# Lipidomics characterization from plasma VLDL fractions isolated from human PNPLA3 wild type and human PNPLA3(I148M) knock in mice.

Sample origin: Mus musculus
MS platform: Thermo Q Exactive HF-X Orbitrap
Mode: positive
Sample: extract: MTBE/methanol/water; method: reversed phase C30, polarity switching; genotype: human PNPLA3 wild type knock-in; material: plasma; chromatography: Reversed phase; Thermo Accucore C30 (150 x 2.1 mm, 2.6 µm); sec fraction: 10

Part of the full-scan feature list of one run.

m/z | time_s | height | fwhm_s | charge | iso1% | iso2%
896.7707 | 1242 | 1.9e7 | 6 | 1 | 66 | -
994.8275 | 1242 | 6.5e5 | 8 | 1 | 41 | -
851.7102 | 1245 | 4.2e6 | 5 | 1 | 51 | 15
846.7551 | 1246 | 2.9e7 | 6 | 1 | 59 | 18
917.7917 | 1246 | 2.2e6 | 5 | 1 | 62 | 25
820.7391 | 1247 | 2.9e6 | 11 | 1 | 55 | 20
903.7414 | 1249 | 6.2e6 | 7 | 1 | 66 | 20
919.7154 | 1249 | 7.5e5 | 6 | 1 | 43 | 26
965.8266 | 1249 | 5.3e5 | 7 | 1 | 80 | -
898.7862 | 1249 | 7.1e7 | 6 | 1 | 67 | 23
969.8234 | 1249 | 5.3e6 | 6 | 1 | 73 | 25
224.6913 | 1249 | 6.7e5 | 6 | - | - | -
224.6984 | 1249 | 5.3e5 | 5 | - | - | -
893.7003 | 1250 | 1.4e6 | 7 | 1 | 58 | 37
224.9420 | 1250 | 8.9e5 | 4 | - | - | -
599.5035 | 1250 | 5.1e5 | 6 | - | - | -
928.7998 | 1250 | 5.1e5 | 7 | 1 | 90 | -
1029.8808 | 1250 | 5.0e5 | 5 | 1 | 76 | -
914.8120 | 1250 | 4.8e5 | 4 | - | - | -
872.7708 | 1251 | 1.5e8 | 5 | 1 | 63 | 20
877.7256 | 1251 | 1.2e7 | 7 | 1 | 65 | 21
943.8076 | 1251 | 1.0e7 | 5 | 1 | 69 | 26
218.1876 | 1251 | 1.3e6 | 5 | 2 | 24 | -
915.8127 | 1251 | 1.1e6 | 5 | 1 | 47 | -
218.1944 | 1251 | 9.7e5 | 5 | 2 | 28 | -
939.8117 | 1251 | 9.4e5 | 5 | 1 | 90 | -
218.4384 | 1251 | 8.5e5 | 5 | - | - | -
747.5231 | 1251 | 6.6e5 | 47 | 1 | 64 | -
218.4452 | 1251 | 6.2e5 | 5 | - | - | -
575.5024 | 1252 | 6.4e5 | 5 | - | - | -
408.3683 | 1252 | 6.3e5 | 578 | - | - | -
948.8019 | 1255 | 1.0e7 | 5 | 1 | 68 | -
953.7571 | 1255 | 7.6e5 | 6 | 1 | 83 | -
972.8001 | 1255 | 7.5e5 | 5 | 1 | 79 | -
1019.8407 | 1255 | 6.6e5 | 6 | 1 | 78 | 33
700.6311 | 1256 | 1.0e6 | 6 | - | - | -
922.7866 | 1257 | 2.9e7 | 6 | 1 | 69 | -
927.7417 | 1257 | 3.0e6 | 6 | 1 | 68 | -
993.8243 | 1257 | 2.0e6 | 6 | 1 | 74 | -
815.7825 | 1257 | 5.0e5 | 5 | - | - | -
910.7868 | 1257 | 5.3e5 | 12 | - | - | -
896.7708 | 1259 | 5.1e6 | 5 | 1 | 72 | -
886.7865 | 1259 | 2.9e6 | 5 | 1 | 58 | 19
974.8173 | 1259 | 1.2e6 | 5 | 1 | 80 | 27
901.7260 | 1259 | 4.9e5 | 6 | 1 | 73 | -
860.7707 | 1261 | 4.6e6 | 6 | 1 | 58 | 17
851.6795 | 1261 | 9.9e5 | 7 | 1 | 66 | 25
865.7258 | 1261 | 6.4e5 | 5 | 1 | 43 | -
408.3085 | 1262 | 1.2e6 | 302 | 1 | 27 | -
250.1777 | 1262 | 8.4e5 | 298 | - | - | -
369.3514 | 1262 | 6.9e5 | 7 | 1 | 27 | -
722.5891 | 1262 | 5.0e5 | 172 | - | - | -
924.8017 | 1265 | 1.1e7 | 10 | 1 | 68 | -
903.7415 | 1266 | 2.0e6 | 5 | 1 | 59 | -
929.7571 | 1266 | 1.4e6 | 8 | 1 | 61 | 21
969.8241 | 1266 | 1.2e6 | 6 | 1 | 74 | -
995.8396 | 1266 | 7.4e5 | 10 | 1 | 67 | 33
898.7864 | 1267 | 1.8e7 | 6 | 1 | 66 | -
950.8160 | 1268 | 3.2e6 | 16 | 1 | 62 | 30
872.7709 | 1269 | 4.4e6 | 5 | 1 | 58 | -
900.8363 | 1270 | 2.0e7 | 3 | 1 | 54 | 19
834.7536 | 1270 | 1.7e7 | 7 | 1 | 57 | 16
856.8088 | 1270 | 1.9e6 | 5 | 1 | 60 | -
872.8413 | 1270 | 1.7e6 | 5 | 1 | 51 | -
311.0451 | 1270 | 1.1e6 | 375 | - | - | -
884.8361 | 1270 | 8.2e5 | 5 | - | - | -
829.7988 | 1271 | 3.1e8 | 5 | 1 | 56 | 17
828.7929 | 1271 | 2.0e7 | 6 | - | - | -
570.5469 | 1271 | 4.9e6 | 6 | 1 | 44 | 12
207.4511 | 1271 | 2.5e6 | 5 | 2 | 18 | -
207.4448 | 1271 | 2.5e6 | 6 | 2 | 16 | -
850.7272 | 1271 | 1.9e6 | 5 | 1 | 55 | -
523.4715 | 1271 | 1.9e6 | 5 | 1 | 40 | -
882.8253 | 1271 | 1.7e6 | 6 | 1 | 51 | -
885.8231 | 1271 | 1.6e6 | 5 | 1 | 49 | -
207.6956 | 1271 | 1.5e6 | 6 | - | - | -
207.7018 | 1271 | 1.4e6 | 5 | - | - | -
789.6831 | 1271 | 1.2e6 | 303 | 1 | 65 | -
871.8438 | 1271 | 1.1e6 | 5 | - | - | -
833.7465 | 1271 | 1.1e6 | 7 | - | - | -
986.9075 | 1271 | 9.6e5 | 5 | 1 | 72 | -
896.8415 | 1271 | 9.4e5 | 5 | 1 | 66 | 61
380.3371 | 1271 | 8.0e5 | 586 | - | - | -
229.1990 | 1271 | 5.1e5 | 17 | - | - | -
569.5412 | 1271 | 4.8e5 | 4 | - | - | -
899.8303 | 1271 | 1.1e6 | 5 | - | - | -
213.1961 | 1271 | 6.8e5 | 276 | - | - | -
870.8301 | 1271 | 4.9e5 | 4 | - | - | -
410.3477 | 1272 | 1.9e6 | 510 | - | - | -
224.9066 | 1272 | 6.6e5 | 14 | - | - | -
393.3202 | 1272 | 4.5e5 | 15 | - | - | -
971.8388 | 1273 | 6.6e6 | 6 | 1 | 68 | 24
822.7546 | 1273 | 4.1e6 | 6 | 1 | 59 | 19
900.8007 | 1274 | 1.0e8 | 5 | 1 | 67 | 21
905.7571 | 1274 | 4.5e6 | 5 | 1 | 68 | 19
225.1952 | 1274 | 1.0e6 | 6 | - | - | -
225.2021 | 1274 | 7.7e5 | 5 | - | - | -
225.4462 | 1274 | 6.3e5 | 6 | - | - | -
963.9074 | 1274 | 5.1e5 | 18 | - | - | -
930.8134 | 1275 | 1.2e6 | 6 | 1 | 60 | -
953.8276 | 1275 | 7.3e5 | 7 | 1 | 60 | -
647.6270 | 1275 | 6.8e5 | 28 | - | - | -
796.7396 | 1275 | 5.5e5 | 6 | - | - | -
874.7865 | 1276 | 3.1e8 | 6 | 1 | 61 | 20
945.8233 | 1276 | 2.1e7 | 6 | 1 | 66 | 22
218.6914 | 1276 | 2.6e6 | 6 | 2 | 21 | -
218.6983 | 1276 | 2.2e6 | 5 | - | - | -
917.8295 | 1276 | 1.9e6 | 6 | 1 | 54 | -
601.5186 | 1276 | 1.7e6 | 6 | 1 | 48 | -
218.9422 | 1276 | 1.7e6 | 6 | - | - | -
941.8297 | 1276 | 1.5e6 | 6 | 1 | 91 | 63
929.8249 | 1276 | 1.4e6 | 7 | - | - | -
218.9490 | 1276 | 1.3e6 | 5 | - | - | -
575.5033 | 1276 | 1.1e6 | 7 | 1 | 37 | -
875.6886 | 1276 | 1.1e6 | 5 | - | - | -
1031.8986 | 1276 | 8.2e5 | 6 | 1 | 77 | -
879.7412 | 1277 | 1.4e7 | 7 | 1 | 61 | 18
895.7156 | 1277 | 1.6e6 | 7 | 1 | 57 | 21
577.5183 | 1277 | 1.3e6 | 5 | 1 | 41 | -
916.8320 | 1277 | 8.4e5 | 7 | - | - | -
268.0143 | 1277 | 7.1e5 | 490 | - | - | -
875.8702 | 1277 | 7.0e5 | 5 | - | - | -
915.8153 | 1277 | 4.7e5 | 8 | - | - | -
250.9877 | 1278 | 1.1e6 | 531 | - | - | -
773.6885 | 1278 | 9.4e5 | 314 | - | - | -
498.4002 | 1278 | 4.8e5 | 378 | - | - | -
995.7964 | 1278 | 4.8e5 | 7 | - | - | -
848.7707 | 1278 | 3.7e7 | 6 | 1 | 59 | 18
926.8168 | 1278 | 8.0e6 | 7 | 1 | 80 | 28
231.1088 | 1278 | 4.1e6 | 498 | - | - | -
919.8058 | 1278 | 2.2e6 | 5 | 1 | 79 | 30
997.8555 | 1278 | 6.1e5 | 6 | 1 | 52 | -
213.1597 | 1278 | 5.0e5 | 494 | - | - | -
245.1244 | 1279 | 4.3e6 | 752 | 1 | 11 | -
853.7262 | 1279 | 3.2e6 | 6 | 1 | 52 | 16
785.6719 | 1279 | 6.7e5 | 6 | - | - | -
786.6783 | 1279 | 6.1e5 | 10 | - | - | -
931.7721 | 1280 | 5.8e5 | 5 | - | - | -
257.1243 | 1280 | 4.6e5 | 311 | - | - | -
617.6345 | 1281 | 4.9e5 | 93 | - | - | -
723.6591 | 1284 | 1.2e6 | 6 | 1 | 44 | -
976.8332 | 1284 | 4.8e5 | 6 | 1 | 79 | -
862.7868 | 1285 | 3.4e6 | 6 | 1 | 55 | 17
952.8324 | 1286 | 1.2e6 | 13 | 1 | 65 | 27
271.1515 | 1287 | 2.2e6 | 89 | - | - | -
950.8177 | 1287 | 1.9e6 | 6 | 1 | 61 | -
343.1726 | 1287 | 1.8e6 | 87 | - | - | -
708.6097 | 1287 | 1.5e6 | 20 | - | - | -
408.3085 | 1287 | 1.4e6 | 21 | - | - | -
836.7708 | 1287 | 1.3e6 | 5 | 1 | 58 | -
914.8180 | 1287 | 1.0e6 | 7 | 1 | 78 | 29
275.1234 | 1287 | 4.9e5 | 26 | - | - | -
413.2661 | 1287 | 4.8e5 | 22 | - | - | -
250.1777 | 1288 | 8.9e5 | 21 | - | - | -
888.8023 | 1290 | 3.6e6 | 6 | 1 | 60 | 20
707.6066 | 1290 | 3.2e6 | 86 | - | - | -
924.8021 | 1290 | 1.2e6 | 5 | 1 | 66 | -
810.7549 | 1290 | 5.8e5 | 5 | 1 | 49 | -
893.7576 | 1290 | 4.5e5 | 6 | 1 | 70 | -
369.3514 | 1295 | 7.0e5 | 6 | - | - | -
902.8177 | 1296 | 5.3e7 | 6 | 1 | 64 | 23
926.8179 | 1296 | 5.8e6 | 5 | 1 | 62 | -
907.7724 | 1296 | 3.4e6 | 5 | 1 | 65 | 21
973.8547 | 1296 | 3.4e6 | 6 | 1 | 61 | 25
723.6589 | 1296 | 1.2e6 | 6 | 1 | 49 | -
225.6993 | 1296 | 4.8e5 | 5 | - | - | -
603.5345 | 1297 | 1.1e6 | 7 | 1 | 46 | -
751.5179 | 1297 | 8.2e5 | 78 | 1 | 48 | -
876.8023 | 1298 | 1.8e8 | 6 | 1 | 61 | 20
947.8391 | 1298 | 1.1e7 | 6 | 1 | 67 | 24
881.7571 | 1298 | 1.0e7 | 6 | 1 | 57 | 20
900.8022 | 1298 | 2.5e6 | 6 | 1 | 67 | -
219.1954 | 1298 | 1.7e6 | 6 | 2 | 21 | -
219.2023 | 1298 | 1.3e6 | 6 | 2 | 22 | -
897.7315 | 1298 | 1.0e6 | 6 | 1 | 57 | 27
219.4462 | 1298 | 9.9e5 | 6 | - | - | -
919.8444 | 1298 | 8.4e5 | 5 | 1 | 48 | -
569.9059 | 1298 | 7.8e5 | 8 | - | - | -
944.8440 | 1298 | 7.5e5 | 6 | - | - | -
877.7044 | 1298 | 6.0e5 | 5 | - | - | -
1033.9123 | 1298 | 5.9e5 | 4 | 1 | 54 | -
577.5186 | 1299 | 1.8e6 | 6 | 1 | 39 | -
219.4531 | 1299 | 8.1e5 | 5 | - | - | -
943.8442 | 1299 | 7.6e5 | 6 | - | - | -
932.8305 | 1299 | 7.3e5 | 6 | 1 | 76 | -
227.1138 | 1300 | 7.7e5 | 493 | - | - | -
933.7869 | 1300 | 5.6e5 | 6 | 1 | 81 | -
999.8702 | 1300 | 5.0e5 | 5 | - | - | -
997.8133 | 1300 | 4.6e5 | 7 | 1 | 87 | -
850.7866 | 1301 | 2.9e7 | 6 | 1 | 62 | 19
928.8326 | 1301 | 8.6e6 | 6 | 1 | 70 | 26
921.8219 | 1301 | 1.7e6 | 6 | 1 | 61 | 27
855.7424 | 1302 | 2.3e6 | 5 | 1 | 61 | 15
297.1220 | 1302 | 4.8e5 | 243 | - | - | -
285.1308 | 1303 | 9.1e5 | 88 | - | - | -
824.7709 | 1304 | 3.9e6 | 5 | 1 | 61 | 16
829.7266 | 1304 | 4.5e5 | 5 | - | - | -
954.8456 | 1306 | 6.0e5 | 8 | 1 | 66 | -
722.5894 | 1309 | 5.0e5 | 65 | - | - | -
916.8337 | 1310 | 6.9e5 | 7 | 1 | 69 | 25
890.8181 | 1311 | 2.2e6 | 6 | 1 | 66 | 20
721.5858 | 1312 | 8.5e5 | 86 | - | - | -
864.8023 | 1315 | 9.0e5 | 6 | 1 | 64 | -
704.6355 | 1318 | 2.2e6 | 87 | - | - | -
369.3514 | 1318 | 6.1e5 | 8 | 1 | 36 | -
690.6189 | 1318 | 4.7e5 | 5 | - | - | -
930.8495 | 1321 | 3.2e6 | 6 | 1 | 68 | 24
904.8340 | 1324 | 8.9e6 | 6 | 1 | 68 | 20
909.7894 | 1324 | 7.3e5 | 6 | 1 | 58 | -
975.8708 | 1324 | 5.2e5 | 6 | 1 | 74 | -
956.8652 | 1325 | 9.1e5 | 6 | 1 | 63 | 34
878.8180 | 1327 | 7.1e6 | 6 | 1 | 58 | 19
883.7733 | 1327 | 5.1e5 | 5 | 1 | 75 | -
949.8553 | 1327 | 4.8e5 | 6 | - | - | -
215.0791 | 1330 | 4.5e5 | 65 | - | - | -
852.8023 | 1332 | 1.9e6 | 6 | 1 | 69 | 17
376.3185 | 1333 | 6.2e5 | 65 | - | - | -
369.3514 | 1340 | 1.3e6 | 6 | 1 | 28 | -
666.6189 | 1340 | 4.7e5 | 5 | - | - | -
268.1097 | 1342 | 6.2e5 | 245 | - | - | -
310.2351 | 1345 | 6.7e5 | 86 | - | - | -
517.2565 | 1345 | 4.6e5 | 63 | - | - | -
723.6017 | 1346 | 9.2e6 | 92 | - | - | -
862.8230 | 1346 | 5.2e5 | 6 | 1 | 64 | -
932.8647 | 1347 | 1.1e6 | 8 | 1 | 65 | 24
745.6562 | 1348 | 7.9e5 | 250 | 1 | 50 | -
760.6668 | 1349 | 6.0e5 | 62 | - | - | -
729.6581 | 1349 | 4.7e5 | 256 | - | - | -
215.1254 | 1349 | 4.7e5 | 86 | - | - | -
906.8491 | 1351 | 1.2e6 | 7 | 1 | 67 | 20
255.1062 | 1353 | 9.7e5 | 88 | - | - | -
569.9062 | 1355 | 6.4e5 | 7 | - | - | -
573.9003 | 1355 | 5.9e5 | 9 | - | - | -
880.8336 | 1357 | 1.1e6 | 6 | 1 | 55 | 20
725.6084 | 1359 | 1.2e6 | 92 | 1 | 20 | -
305.2685 | 1365 | 2.6e6 | 231 | 1 | 20 | -
438.3790 | 1365 | 2.0e6 | 720 | - | - | -
683.6090 | 1365 | 7.4e5 | 194 | 1 | 40 | -
277.1282 | 1365 | 4.7e5 | 49 | - | - | -
701.6195 | 1366 | 1.3e7 | 293 | 1 | 50 | -
685.6246 | 1366 | 7.5e6 | 231 | 1 | 50 | -
681.6508 | 1366 | 4.9e6 | 324 | 1 | 51 | 12
322.2950 | 1366 | 3.7e6 | 173 | 1 | 21 | -
228.1958 | 1366 | 3.2e6 | 289 | - | - | -
366.3213 | 1366 | 2.9e6 | 501 | - | - | -
663.4541 | 1366 | 1.9e6 | 8 | 1 | 43 | 12
657.5934 | 1366 | 1.3e6 | 44 | 1 | 57 | -
699.6042 | 1366 | 1.1e6 | 21 | 1 | 46 | -
702.6519 | 1366 | 1.0e6 | 55 | - | - | -
215.1799 | 1366 | 7.2e5 | 6 | - | - | -
352.3207 | 1366 | 7.0e5 | 14 | 1 | 26 | -
718.6470 | 1366 | 6.4e5 | 24 | 1 | 54 | -
239.1271 | 1366 | 6.2e5 | 18 | - | - | -
282.2791 | 1366 | 6.2e5 | 44 | - | - | -
493.4732 | 1366 | 6.1e5 | 28 | - | - | -
331.1124 | 1366 | 5.1e5 | 171 | - | - | -
227.2118 | 1366 | 4.9e5 | 15 | - | - | -
336.3257 | 1366 | 4.7e5 | 16 | - | - | -
369.3516 | 1367 | 1.7e8 | 6 | 1 | 30 | 4
675.6785 | 1367 | 3.3e7 | 6 | 1 | 51 | 13
422.3416 | 1367 | 4.0e6 | 8 | 1 | 33 | 6
338.3415 | 1367 | 3.9e6 | 16 | 1 | 25 | -
1026.9962 | 1367 | 3.1e6 | 6 | 1 | 76 | 36
674.6722 | 1367 | 2.1e6 | 6 | - | - | -
391.2840 | 1367 | 2.0e6 | 8 | 1 | 22 | -
349.2947 | 1367 | 1.7e6 | 496 | - | - | -
243.2110 | 1367 | 1.6e6 | 6 | 1 | 22 | -
680.4809 | 1367 | 1.4e6 | 9 | 1 | 47 | 17
350.3263 | 1367 | 1.3e6 | 450 | - | - | -
257.2264 | 1367 | 1.2e6 | 6 | 1 | 27 | -
436.3575 | 1367 | 1.1e6 | 11 | 1 | 44 | -
666.6590 | 1367 | 9.6e5 | 163 | 1 | 35 | -
680.6349 | 1367 | 9.5e5 | 8 | - | - | -
303.1801 | 1367 | 9.2e5 | 10 | 1 | 23 | -
287.2733 | 1367 | 8.9e5 | 6 | 1 | 23 | -
386.3778 | 1367 | 8.7e5 | 7 | - | - | -
259.2419 | 1367 | 7.8e5 | 6 | - | - | -
247.2419 | 1367 | 7.1e5 | 5 | - | - | -
244.1907 | 1367 | 7.1e5 | 360 | - | - | -
233.2264 | 1367 | 6.8e5 | 5 | - | - | -
203.1795 | 1367 | 6.6e5 | 5 | - | - | -
273.2576 | 1367 | 6.4e5 | 4 | - | - | -
219.2108 | 1367 | 5.9e5 | 6 | - | - | -
217.1951 | 1367 | 5.6e5 | 6 | - | - | -
270.2427 | 1367 | 5.5e5 | 35 | - | - | -
229.1945 | 1367 | 5.1e5 | 4 | - | - | -
274.2738 | 1367 | 4.7e5 | 14 | - | - | -
1042.0249 | 1367 | 4.7e5 | 188 | - | - | -
658.6519 | 1367 | 4.5e5 | 5 | - | - | -
226.1801 | 1367 | 8.7e5 | 242 | - | - | -
424.3632 | 1367 | 8.5e5 | 731 | - | - | -
746.7154 | 1367 | 8.5e5 | 6 | 1 | 53 | -
333.2997 | 1367 | 6.1e5 | 35 | - | - | -
304.2492 | 1367 | 5.6e5 | 264 | - | - | -
668.6360 | 1367 | 5.4e5 | 4 | 1 | 58 | -
394.3495 | 1368 | 1.9e6 | 327 | - | - | -
231.1592 | 1368 | 6.5e5 | 9 | - | - | -
336.3107 | 1368 | 5.3e5 | 137 | - | - | -
229.1547 | 1368 | 4.7e5 | 166 | - | - | -
236.1870 | 1369 | 7.6e5 | 16 | - | - | -
474.3904 | 1369 | 7.0e5 | 169 | 1 | 29 | -
367.3247 | 1369 | 6.5e5 | 328 | - | - | -
377.3259 | 1369 | 6.4e5 | 328 | - | - | -
667.6136 | 1369 | 4.7e5 | 29 | - | - | -
521.5051 | 1369 | 4.7e5 | 167 | 1 | 40 | -
333.1880 | 1369 | 4.7e5 | 299 | - | - | -
573.9005 | 1370 | 6.7e5 | 12 | - | - | -
395.3503 | 1375 | 6.5e5 | 243 | - | - | -
376.3185 | 1375 | 5.8e5 | 148 | - | - | -
993.0707 | 1378 | 4.6e5 | 150 | - | - | -
774.6920 | 1383 | 5.3e5 | 270 | - | - | -
276.1067 | 1383 | 4.6e5 | 151 | - | - | -
908.8650 | 1384 | 5.3e5 | 7 | 1 | 55 | -
411.3511 | 1387 | 4.9e5 | 396 | - | - | -
250.1777 | 1393 | 9.6e5 | 147 | - | - | -
760.6663 | 1393 | 6.1e5 | 145 | - | - | -
310.2351 | 1394 | 6.9e5 | 147 | - | - | -
439.3825 | 1395 | 5.0e5 | 564 | - | - | -
408.3084 | 1396 | 1.4e6 | 147 | 1 | 33 | -
293.2333 | 1399 | 5.6e5 | 369 | - | - | -
253.0906 | 1399 | 5.9e6 | 385 | - | - | -
569.9061 | 1406 | 1.1e6 | 6 | - | - | -
573.9004 | 1406 | 8.6e5 | 4 | - | - | -
374.3027 | 1406 | 4.6e5 | 147 | - | - | -
573.9001 | 1418 | 9.2e5 | 3 | - | - | -
254.0941 | 1419 | 6.3e5 | 220 | - | - | -
205.1295 | 1420 | 1.4e6 | 250 | - | - | -
339.1388 | 1420 | 5.2e5 | 156 | - | - | -
725.6082 | 1421 | 1.5e6 | 146 | - | - | -
546.2854 | 1428 | 4.6e5 | 234 | - | - | -
255.1061 | 1433 | 1.1e6 | 152 | - | - | -
723.6016 | 1434 | 1.1e7 | 147 | - | - | -
703.6312 | 1434 | 5.8e6 | 147 | - | - | -
406.3290 | 1441 | 4.6e5 | 146 | - | - | -
965.0385 | 1447 | 5.0e5 | 147 | - | - | -
267.1063 | 1448 | 5.9e6 | 373 | - | - | -
285.1307 | 1449 | 1.0e6 | 154 | - | - | -
722.5892 | 1458 | 5.4e5 | 147 | - | - | -
517.2565 | 1460 | 5.0e5 | 147 | - | - | -
299.1096 | 1460 | 4.6e5 | 152 | - | - | -
215.0791 | 1464 | 4.7e5 | 147 | - | - | -
705.6387 | 1466 | 6.9e5 | 147 | - | - | -
937.0067 | 1467 | 4.7e5 | 190 | - | - | -
1005.8576 | 1468 | 1.5e6 | 147 | - | - | -
721.5858 | 1475 | 9.8e5 | 146 | - | - | -
724.6049 | 1476 | 5.5e6 | 147 | - | - | -
708.6098 | 1477 | 1.7e6 | 146 | - | - | -
443.1830 | 1478 | 4.5e5 | 146 | - | - | -
215.1254 | 1479 | 5.6e5 | 158 | - | - | -
1070.0568 | 1486 | 4.9e5 | 183 | - | - | -
454.3740 | 1489 | 1.1e6 | 516 | - | - | -
704.6354 | 1490 | 2.5e6 | 147 | - | - | -
1006.8610 | 1491 | 9.7e5 | 147 | - | - | -
786.6846 | 1492 | 5.5e5 | 146 | - | - | -
985.8842 | 1495 | 7.6e5 | 242 | - | - | -
709.6135 | 1497 | 5.0e5 | 143 | - | - | -
343.1726 | 1503 | 2.1e6 | 149 | - | - | -
1071.0606 | 1503 | 4.7e5 | 175 | - | - | -
679.5754 | 1513 | 7.2e5 | 146 | - | - | -
707.6065 | 1516 | 3.4e6 | 147 | - | - | -
271.1514 | 1516 | 2.4e6 | 153 | - | - | -
202.1299 | 1517 | 1.4e6 | 298 | - | - | -
234.0972 | 1517 | 7.9e5 | 784 | - | - | -
275.1232 | 1517 | 7.4e5 | 147 | - | - | -
281.1355 | 1517 | 5.2e5 | 334 | - | - | -
303.1174 | 1517 | 1.7e6 | 150 | - | - | -
355.2816 | 1517 | 1.1e6 | 145 | 1 | 21 | -
341.2661 | 1517 | 4.9e5 | 118 | - | - | -
225.0958 | 1518 | 5.5e6 | 152 | 1 | 9 | -
327.2504 | 1518 | 3.7e6 | 119 | 1 | 17 | -
253.1271 | 1518 | 8.8e5 | 14 | - | - | -
239.1115 | 1519 | 2.2e7 | 8 | 1 | 9 | -
209.1018 | 1519 | 5.6e6 | 8 | 1 | 6 | -
371.2768 | 1519 | 1.6e6 | 10 | 1 | 20 | -
206.1037 | 1519 | 1.3e6 | 11 | - | - | -
279.1816 | 1519 | 5.6e5 | 12 | - | - | -
415.3032 | 1519 | 5.0e5 | 8 | - | - | -
261.1308 | 1519 | 4.7e5 | 17 | - | - | -
217.1296 | 1520 | 1.7e7 | 8 | 1 | 9 | -
203.1139 | 1520 | 6.9e6 | 10 | 1 | 8 | -
201.1347 | 1520 | 6.7e6 | 7 | 1 | 9 | -
253.1658 | 1520 | 4.3e6 | 7 | 1 | 12 | -
213.1346 | 1520 | 2.5e6 | 8 | 1 | 9 | -
273.1668 | 1520 | 1.9e6 | 7 | - | - | -
208.1194 | 1520 | 1.5e6 | 14 | - | - | -
253.2022 | 1520 | 1.4e6 | 12 | - | - | -
215.1504 | 1520 | 1.3e6 | 9 | - | - | -
267.1815 | 1520 | 1.1e6 | 10 | - | - | -
281.1971 | 1520 | 1.1e6 | 11 | - | - | -
279.2542 | 1520 | 1.1e6 | 97 | - | - | -
255.1563 | 1520 | 1.1e6 | 29 | - | - | -
301.1616 | 1520 | 9.7e5 | 7 | - | - | -
213.0870 | 1520 | 9.6e5 | 5 | - | - | -
399.3083 | 1520 | 8.0e5 | 10 | - | - | -
265.1658 | 1520 | 7.7e5 | 9 | - | - | -
255.1814 | 1520 | 6.9e5 | 30 | - | - | -
295.2491 | 1520 | 6.9e5 | 7 | - | - | -
311.1440 | 1520 | 6.7e5 | 9 | - | - | -
214.1299 | 1520 | 6.2e5 | 10 | - | - | -
283.1761 | 1520 | 5.8e5 | 12 | - | - | -
